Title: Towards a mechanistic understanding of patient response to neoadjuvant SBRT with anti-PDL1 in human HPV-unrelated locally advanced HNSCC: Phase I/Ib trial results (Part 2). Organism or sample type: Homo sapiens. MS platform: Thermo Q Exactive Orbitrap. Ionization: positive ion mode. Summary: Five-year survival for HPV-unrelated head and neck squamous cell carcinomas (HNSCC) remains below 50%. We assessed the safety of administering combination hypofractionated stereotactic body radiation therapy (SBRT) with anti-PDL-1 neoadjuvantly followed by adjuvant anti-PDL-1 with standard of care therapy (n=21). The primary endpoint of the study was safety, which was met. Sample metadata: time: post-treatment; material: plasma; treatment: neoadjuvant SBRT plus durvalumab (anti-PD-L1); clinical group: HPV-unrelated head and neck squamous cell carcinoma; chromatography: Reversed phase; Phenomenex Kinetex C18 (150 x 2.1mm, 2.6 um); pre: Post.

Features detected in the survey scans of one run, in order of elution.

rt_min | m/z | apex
1.42 | 127.075 | 5.9e4
1.42 | 111.055 | 4.6e4
1.42 | 132.048 | 3.9e4
1.42 | 197.992 | 3.7e4
1.42 | 103.956 | 3.3e4
1.42 | 238.014 | 3.2e4
1.42 | 224.988 | 3.0e4
1.42 | 169.997 | 2.9e4
1.42 | 188.998 | 2.8e4
1.42 | 189.997 | 2.6e4
1.42 | 145.960 | 2.6e4
1.42 | 126.055 | 2.4e4
1.42 | 137.096 | 2.2e4
1.43 | 139.112 | 3.2e4
1.43 | 153.127 | 2.5e4
1.43 | 747.699 | 2.5e4
1.43 | 103.054 | 2.2e4
1.43 | 83.085 | 2.1e4
1.44 | 703.824 | 3.3e4
1.44 | 91.054 | 2.1e4
1.47 | 77.999 | 2.6e4
1.47 | 130.123 | 2.5e4
1.48 | 208.045 | 7.6e4
1.48 | 145.134 | 7.5e4
1.48 | 148.097 | 6.3e4
1.48 | 132.035 | 4.3e4
1.48 | 201.976 | 3.8e4
1.48 | 168.123 | 2.9e4
1.48 | 186.112 | 2.5e4
1.48 | 143.118 | 9.3e4
1.48 | 144.043 | 3.2e4
1.48 | 205.045 | 3.0e4
1.48 | 200.996 | 2.5e4
1.48 | 123.080 | 2.3e4
1.49 | 125.107 | 1.6e5
1.49 | 92.070 | 3.8e4
1.49 | 118.065 | 3.7e4
1.49 | 169.997 | 2.7e4
1.49 | 146.081 | 2.6e4
1.49 | 124.097 | 2.5e4
1.49 | 133.097 | 2.3e4
1.49 | 103.956 | 2.8e4
1.50 | 101.011 | 3.4e4
1.50 | 219.976 | 3.1e4
1.50 | 227.200 | 2.7e4
1.51 | 222.080 | 5.3e4
1.51 | 180.034 | 4.5e4
1.51 | 253.074 | 3.2e4
1.51 | 183.029 | 3.0e4
1.51 | 230.070 | 2.3e4
1.51 | 249.040 | 5.4e4
1.51 | 534.940 | 2.7e4
1.52 | 271.074 | 1.1e5
1.52 | 250.038 | 5.0e4
1.52 | 198.017 | 3.5e4
1.52 | 192.065 | 3.0e4
1.52 | 130.086 | 1.6e5
1.52 | 236.039 | 9.7e4
1.52 | 209.092 | 8.8e4
1.52 | 103.095 | 8.2e4
1.52 | 539.867 | 5.6e4
1.52 | 160.133 | 4.2e4
1.52 | 209.011 | 3.9e4
1.52 | 251.074 | 3.8e4
1.52 | 72.044 | 3.7e4
1.52 | 103.054 | 3.6e4
1.52 | 193.989 | 3.0e4
1.52 | 85.078 | 2.8e4
1.52 | 159.101 | 2.7e4
1.52 | 750.693 | 2.5e4
1.52 | 173.117 | 2.4e4
1.52 | 214.987 | 2.4e4
1.53 | 144.138 | 8.1e4
1.53 | 181.033 | 3.5e4
1.53 | 111.044 | 3.1e4
1.53 | 94.065 | 2.8e4
1.53 | 199.169 | 4.0e4
1.53 | 196.045 | 3.7e4
1.54 | 252.071 | 3.8e5
1.54 | 779.855 | 2.8e5
1.54 | 117.102 | 7.2e4
1.54 | 162.149 | 6.9e4
1.54 | 229.055 | 6.4e4
1.54 | 758.727 | 6.0e4
1.54 | 141.102 | 4.2e4
1.54 | 139.087 | 3.4e4
1.54 | 101.012 | 3.0e4
1.54 | 142.549 | 2.6e4
1.55 | 224.076 | 4.6e5
1.55 | 377.876 | 5.3e4
1.55 | 266.086 | 5.0e4
1.55 | 73.065 | 4.1e4
1.55 | 674.756 | 3.8e4
1.55 | 123.080 | 2.6e4
1.55 | 205.086 | 8.0e4
1.55 | 120.025 | 4.5e4
1.55 | 444.851 | 3.7e4
1.55 | 176.128 | 2.7e4
1.55 | 209.153 | 2.3e4
1.56 | 104.107 | 2.9e5
1.56 | 674.834 | 2.2e5
1.56 | 85.065 | 6.9e4
1.56 | 250.075 | 4.9e4
1.56 | 192.053 | 4.7e4
1.56 | 223.079 | 4.5e4
1.56 | 487.870 | 4.3e4
1.56 | 698.729 | 3.9e4
1.56 | 226.073 | 3.6e4
1.56 | 669.701 | 3.3e4
1.56 | 83.085 | 3.2e4
1.56 | 200.996 | 3.0e4
1.56 | 195.087 | 3.0e4
1.56 | 367.892 | 2.9e4
1.56 | 174.112 | 2.5e4
1.56 | 377.377 | 1.3e5
1.56 | 376.878 | 7.8e4
1.56 | 759.697 | 3.9e4
1.56 | 225.079 | 3.7e4
1.56 | 220.051 | 3.5e4
1.56 | 153.127 | 3.1e4
1.57 | 313.425 | 4.2e4
1.58 | 616.782 | 4.1e4
1.59 | 755.704 | 3.1e4
1.59 | 717.699 | 3.4e5
1.59 | 233.055 | 2.9e5
1.59 | 280.162 | 1.4e5
1.59 | 235.071 | 1.2e5
1.59 | 714.701 | 1.1e5
1.59 | 99.044 | 1.0e5
1.59 | 318.956 | 9.3e4
1.59 | 652.733 | 7.1e4
1.59 | 537.897 | 5.4e4
1.59 | 658.739 | 4.0e4
1.59 | 750.694 | 3.0e4
1.59 | 118.050 | 2.5e4
1.60 | 488.879 | 3.5e5
1.60 | 674.808 | 9.6e4
1.60 | 722.708 | 9.1e4
1.60 | 747.698 | 5.0e4
1.60 | 712.751 | 4.2e4
1.60 | 116.107 | 3.7e4
1.60 | 151.075 | 3.2e4
1.60 | 123.117 | 2.9e4
1.60 | 554.799 | 2.3e4
1.60 | 293.910 | 4.2e4
1.60 | 703.824 | 3.8e4
1.60 | 727.708 | 3.7e4
1.60 | 98.096 | 3.4e4
1.60 | 753.746 | 3.4e4
1.60 | 137.096 | 3.0e4
1.60 | 223.096 | 2.8e4
1.60 | 184.026 | 2.5e4
1.61 | 716.701 | 1.8e5
1.61 | 236.074 | 1.0e5
1.61 | 748.698 | 9.5e4
1.61 | 731.704 | 7.6e4
1.61 | 127.075 | 6.3e4
1.61 | 634.811 | 6.1e4
1.61 | 205.016 | 4.9e4
1.61 | 235.169 | 2.8e4
1.61 | 584.817 | 2.1e4
1.62 | 380.010 | 2.1e5
1.62 | 757.728 | 5.9e4
1.62 | 127.123 | 4.3e4
1.62 | 707.669 | 4.0e4
1.62 | 101.096 | 3.5e4
1.62 | 160.097 | 3.4e4
1.62 | 706.670 | 3.2e4
1.62 | 776.727 | 2.7e4
1.62 | 207.016 | 9.7e4
1.62 | 292.912 | 8.4e4
1.62 | 101.079 | 4.7e4
1.62 | 504.899 | 4.2e4
1.62 | 238.014 | 3.9e4
1.62 | 240.055 | 3.7e4
1.62 | 139.112 | 3.6e4
1.62 | 116.524 | 3.3e4
1.62 | 246.042 | 2.5e4
1.63 | 362.983 | 1.0e5
1.63 | 143.930 | 9.1e4
1.63 | 122.534 | 7.2e4
1.63 | 227.200 | 3.5e4
1.63 | 143.107 | 3.3e4
1.63 | 214.988 | 3.0e4
1.63 | 101.011 | 2.3e4
1.64 | 100.014 | 7.5e4
1.64 | 124.097 | 2.6e4
1.65 | 237.087 | 7.1e4
1.65 | 114.066 | 2.6e4
1.65 | 129.091 | 2.0e4
1.65 | 248.042 | 1.2e5
1.65 | 88.084 | 1.1e5
1.65 | 112.520 | 9.1e4
1.65 | 245.034 | 8.2e4
1.65 | 381.013 | 2.4e4
1.66 | 69.070 | 3.3e5
1.66 | 208.014 | 6.8e4
1.66 | 106.094 | 5.3e4
1.66 | 126.055 | 3.6e4
1.66 | 204.989 | 2.7e4
1.66 | 174.112 | 2.4e4
1.66 | 125.529 | 4.0e4
1.66 | 350.029 | 4.0e4
1.66 | 157.122 | 2.7e4
1.66 | 128.019 | 2.2e4
1.67 | 510.861 | 1.2e5
1.67 | 122.060 | 4.1e4
1.67 | 384.965 | 3.0e4
1.67 | 140.082 | 2.6e4
1.67 | 101.011 | 2.9e4
1.68 | 291.975 | 4.6e4
1.68 | 173.117 | 3.1e4
1.69 | 194.117 | 5.0e5
1.70 | 186.956 | 2.4e5
1.70 | 125.071 | 8.1e4
1.70 | 118.122 | 3.4e4
1.70 | 169.997 | 3.1e4
1.70 | 97.065 | 2.5e4
1.70 | 111.984 | 1.9e5
1.70 | 151.097 | 1.7e5
1.70 | 103.050 | 1.3e5
1.70 | 208.133 | 1.1e5
1.70 | 165.031 | 1.1e5
1.70 | 129.102 | 9.9e4
1.70 | 332.004 | 5.3e4
1.70 | 114.971 | 3.5e4
1.70 | 233.138 | 3.4e4
1.70 | 94.065 | 3.1e4
1.71 | 220.118 | 3.0e5
1.71 | 227.102 | 1.2e5
1.71 | 227.982 | 9.2e4
1.71 | 145.954 | 8.6e4
1.72 | 358.113 | 1.6e5
1.72 | 380.095 | 1.6e5
1.72 | 209.102 | 8.5e4
1.72 | 231.084 | 6.5e4
1.72 | 200.972 | 4.3e5
1.72 | 195.122 | 4.0e5
1.72 | 243.099 | 2.4e5
1.72 | 169.977 | 1.8e5
1.72 | 132.957 | 1.5e5
1.72 | 88.112 | 1.5e5
1.72 | 710.078 | 1.3e5
1.72 | 99.959 | 1.3e5
1.72 | 248.022 | 1.3e5
1.72 | 165.112 | 1.3e5
1.72 | 100.957 | 6.8e4
1.72 | 354.011 | 6.4e4
1.72 | 100.112 | 6.0e4
1.72 | 127.972 | 5.4e4
1.73 | 150.128 | 4.7e5
1.73 | 171.149 | 4.2e5
1.73 | 128.951 | 4.1e5
1.73 | 346.009 | 4.1e5
1.73 | 148.953 | 3.8e5
1.73 | 137.987 | 3.7e5
1.73 | 201.008 | 3.4e5
1.73 | 180.159 | 3.0e5
1.73 | 126.091 | 2.9e5
1.73 | 147.977 | 2.7e5
1.73 | 176.953 | 2.6e5
1.73 | 107.070 | 2.4e5
1.73 | 254.009 | 2.3e5
1.73 | 98.961 | 1.7e5
1.73 | 150.951 | 1.6e5
1.73 | 154.967 | 1.6e5
1.73 | 100.967 | 1.5e5
1.73 | 152.995 | 1.4e5
1.73 | 188.978 | 1.3e5
1.73 | 324.216 | 1.3e5
1.73 | 142.991 | 1.3e5
1.73 | 302.196 | 1.2e5
1.73 | 110.521 | 1.1e5
1.73 | 166.964 | 1.1e5
1.73 | 165.983 | 1.1e5
1.73 | 124.956 | 9.7e4
1.73 | 109.022 | 9.3e4
1.73 | 391.284 | 8.2e4
1.73 | 166.086 | 8.1e4
1.73 | 199.999 | 7.6e4
1.73 | 151.112 | 7.4e4
1.73 | 255.231 | 6.9e4
1.73 | 111.968 | 5.6e4
1.73 | 102.066 | 4.4e4
1.73 | 170.118 | 4.8e5
1.73 | 256.175 | 3.8e5
1.73 | 338.086 | 3.8e5
1.73 | 818.866 | 3.7e5
1.73 | 247.128 | 2.5e5
1.73 | 242.034 | 2.0e5
1.73 | 308.019 | 1.8e5
1.73 | 304.151 | 1.7e5
1.73 | 150.996 | 1.6e5
1.73 | 123.040 | 1.1e5
1.73 | 160.984 | 9.1e4
1.73 | 99.014 | 8.5e4
1.73 | 150.027 | 8.1e4
1.73 | 112.967 | 7.8e4
1.73 | 113.060 | 7.7e4
1.73 | 127.075 | 6.7e4
1.73 | 219.976 | 6.5e4
1.73 | 168.999 | 6.0e4
1.74 | 95.085 | 5.1e5
1.74 | 406.233 | 4.3e5
1.74 | 170.060 | 3.2e5
1.74 | 275.109 | 3.0e5
1.74 | 136.112 | 2.9e5
1.74 | 91.054 | 2.0e5
1.74 | 178.991 | 2.0e5
1.74 | 356.097 | 1.8e5
1.74 | 143.072 | 1.6e5
1.74 | 125.972 | 1.5e5
1.74 | 109.101 | 1.3e5
1.74 | 121.028 | 1.3e5
1.74 | 349.007 | 1.3e5
1.74 | 378.079 | 1.1e5
1.74 | 149.988 | 1.1e5
1.74 | 112.518 | 9.6e4
1.74 | 81.070 | 9.6e4
1.74 | 116.524 | 7.6e4
1.74 | 331.915 | 5.7e4
1.74 | 589.792 | 4.9e4
1.74 | 246.006 | 5.1e5
1.74 | 101.060 | 4.8e5
1.74 | 111.044 | 4.3e5
1.74 | 169.047 | 4.2e5
1.74 | 147.065 | 3.6e5
1.74 | 172.956 | 3.6e5
1.74 | 215.983 | 3.4e5
1.74 | 123.080 | 3.2e5
1.74 | 652.338 | 2.8e5
1.74 | 666.317 | 2.7e5
1.74 | 197.128 | 2.7e5
1.74 | 287.033 | 2.5e5
1.74 | 217.107 | 2.4e5
1.74 | 218.978 | 2.4e5
1.74 | 162.055 | 2.3e5
1.74 | 151.075 | 2.3e5
1.74 | 283.014 | 2.0e5
1.74 | 89.060 | 1.8e5
1.74 | 143.981 | 1.7e5
1.74 | 217.979 | 1.7e5
1.74 | 287.008 | 1.6e5
1.74 | 181.988 | 1.5e5
1.74 | 167.107 | 1.5e5
1.74 | 138.995 | 1.4e5
1.74 | 69.045 | 1.2e5
1.74 | 301.140 | 1.1e5
1.74 | 203.994 | 9.9e4
1.74 | 180.990 | 8.7e4
1.74 | 166.991 | 7.9e4
1.74 | 182.022 | 7.9e4
1.74 | 224.988 | 5.8e4
1.74 | 87.044 | 5.4e4
1.75 | 505.906 | 4.6e5
1.75 | 333.115 | 4.2e5
1.75 | 169.086 | 4.0e5
1.75 | 227.175 | 4.0e5
1.75 | 158.117 | 3.5e5
1.75 | 341.180 | 2.6e5
1.75 | 179.128 | 2.5e5
1.75 | 174.053 | 2.1e5
1.75 | 110.060 | 1.7e5
1.75 | 134.060 | 1.6e5
1.75 | 213.983 | 1.2e5
1.75 | 199.096 | 1.1e5
1.75 | 115.075 | 1.0e5
1.75 | 157.994 | 9.2e4
1.75 | 155.994 | 7.7e4
1.75 | 133.530 | 4.5e4
1.75 | 371.227 | 4.6e5
1.75 | 335.067 | 3.7e5
1.75 | 332.149 | 3.4e5
1.75 | 377.141 | 3.3e5
1.75 | 128.107 | 1.4e5
1.75 | 421.167 | 1.3e5
1.75 | 110.522 | 1.3e5
1.75 | 98.014 | 1.2e5
1.75 | 228.007 | 1.2e5
1.75 | 363.162 | 1.2e5
1.75 | 114.016 | 9.9e4
1.75 | 224.011 | 9.3e4
1.75 | 139.018 | 8.2e4
1.75 | 143.107 | 7.8e4
1.76 | 460.238 | 5.1e5
1.76 | 156.102 | 3.4e5
1.76 | 174.112 | 3.1e5
1.76 | 486.864 | 2.8e5
1.76 | 737.619 | 5.3e5
1.76 | 534.311 | 5.3e5
1.76 | 564.358 | 4.9e5
1.76 | 737.731 | 4.3e5
1.76 | 737.507 | 4.1e5
1.76 | 504.264 | 3.1e5
1.76 | 112.520 | 2.0e5
1.76 | 108.023 | 1.0e5
1.76 | 202.143 | 8.7e4
1.77 | 241.203 | 3.7e5
1.77 | 829.693 | 3.5e5
1.77 | 829.821 | 2.9e5
